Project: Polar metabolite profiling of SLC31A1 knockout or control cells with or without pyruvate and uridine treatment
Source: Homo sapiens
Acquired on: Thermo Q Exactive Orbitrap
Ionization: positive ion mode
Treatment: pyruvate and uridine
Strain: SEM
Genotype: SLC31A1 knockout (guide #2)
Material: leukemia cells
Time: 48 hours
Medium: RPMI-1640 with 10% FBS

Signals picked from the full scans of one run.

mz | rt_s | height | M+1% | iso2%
85.048 | 564 | 3.8e5 | - | -
295.113 | 564 | 3.2e5 | - | -
238.045 | 564 | 1.7e5 | - | -
475.047 | 564 | 1.3e5 | - | -
85.052 | 564 | 1.3e5 | - | -
338.119 | 564 | 1.2e5 | - | -
75.031 | 564 | 8.3e4 | - | -
530.171 | 564 | 6.9e4 | - | -
148.107 | 566 | 3.2e5 | - | -
100.087 | 566 | 1.3e5 | - | -
146.165 | 566 | 1.3e5 | - | -
88.112 | 566 | 7.1e4 | - | -
198.053 | 567 | 1.3e5 | - | -
353.123 | 567 | 1.2e5 | - | -
516.152 | 569 | 2.9e5 | - | -
340.026 | 569 | 1.4e5 | - | -
427.104 | 570 | 4.2e5 | - | -
184.100 | 570 | 4.1e5 | - | -
166.026 | 570 | 3.7e5 | - | -
389.120 | 570 | 2.8e5 | - | -
399.128 | 570 | 2.4e5 | - | -
436.107 | 570 | 1.1e5 | - | -
182.165 | 570 | 9.9e4 | - | -
420.318 | 570 | 8.5e4 | - | -
117.066 | 570 | 7.2e4 | - | -
71.073 | 572 | 3.5e5 | - | -
130.159 | 572 | 2.7e5 | - | -
80.973 | 572 | 2.5e5 | - | -
425.044 | 572 | 1.0e5 | - | -
871.193 | 573 | 1.9e5 | - | -
321.053 | 573 | 1.5e5 | - | -
205.191 | 573 | 1.2e5 | - | -
660.144 | 573 | 1.1e5 | - | -
222.029 | 575 | 2.9e5 | - | -
330.064 | 575 | 1.7e5 | - | -
140.011 | 575 | 1.5e5 | - | -
197.092 | 575 | 1.2e5 | - | -
70.065 | 575 | 6.7e4 | - | -
186.053 | 576 | 1.8e5 | - | -
76.458 | 576 | 1.8e5 | - | -
363.186 | 576 | 1.8e5 | - | -
412.107 | 576 | 1.1e5 | - | -
660.100 | 576 | 1.0e5 | - | -
188.055 | 576 | 8.8e4 | - | -
139.055 | 578 | 4.4e5 | - | -
463.088 | 578 | 3.3e5 | - | -
264.047 | 578 | 2.3e5 | - | -
376.025 | 578 | 1.6e5 | - | -
298.096 | 578 | 1.5e5 | - | -
180.066 | 578 | 1.4e5 | - | -
369.117 | 578 | 1.3e5 | - | -
345.104 | 578 | 1.3e5 | - | -
156.029 | 578 | 1.2e5 | - | -
244.165 | 578 | 9.3e4 | - | -
136.039 | 578 | 9.2e4 | - | -
448.046 | 578 | 7.1e4 | - | -
122.096 | 579 | 2.0e5 | - | -
306.074 | 579 | 1.9e5 | - | -
321.044 | 579 | 1.9e5 | - | -
263.049 | 579 | 1.8e5 | - | -
264.054 | 579 | 1.1e5 | - | -
172.072 | 581 | 2.2e5 | - | -
250.111 | 581 | 1.4e5 | - | -
196.060 | 581 | 1.3e5 | - | -
247.166 | 581 | 1.0e5 | - | -
339.070 | 581 | 1.0e5 | - | -
336.139 | 582 | 1.3e5 | - | -
429.058 | 582 | 1.2e5 | - | -
161.128 | 582 | 1.1e5 | - | -
252.108 | 582 | 8.9e4 | - | -
131.047 | 582 | 5.5e4 | - | -
230.113 | 584 | 1.5e5 | - | -
162.055 | 584 | 1.5e5 | - | -
277.055 | 584 | 1.3e5 | - | -
602.155 | 584 | 1.2e5 | - | -
356.086 | 584 | 1.0e5 | - | -
361.075 | 584 | 8.4e4 | - | -
153.066 | 584 | 8.4e4 | - | -
174.076 | 584 | 6.9e4 | - | -
633.080 | 585 | 1.4e5 | - | -
155.045 | 585 | 1.3e5 | - | -
190.107 | 585 | 1.1e5 | - | -
311.108 | 585 | 1.1e5 | - | -
340.027 | 585 | 9.6e4 | - | -
215.102 | 585 | 8.9e4 | - | -
216.087 | 585 | 7.9e4 | - | -
576.176 | 585 | 7.2e4 | - | -
540.156 | 585 | 6.6e4 | - | -
293.116 | 585 | 6.0e4 | - | -
166.063 | 587 | 2.9e5 | - | -
932.095 | 587 | 2.8e5 | 41 | -
220.082 | 587 | 1.8e5 | - | -
128.143 | 587 | 1.6e5 | - | -
190.071 | 587 | 1.4e5 | - | -
172.061 | 587 | 1.1e5 | - | -
399.249 | 587 | 1.1e5 | - | -
331.065 | 587 | 9.1e4 | - | -
238.092 | 587 | 8.5e4 | - | -
105.110 | 587 | 7.9e4 | - | -
212.103 | 587 | 7.4e4 | - | -
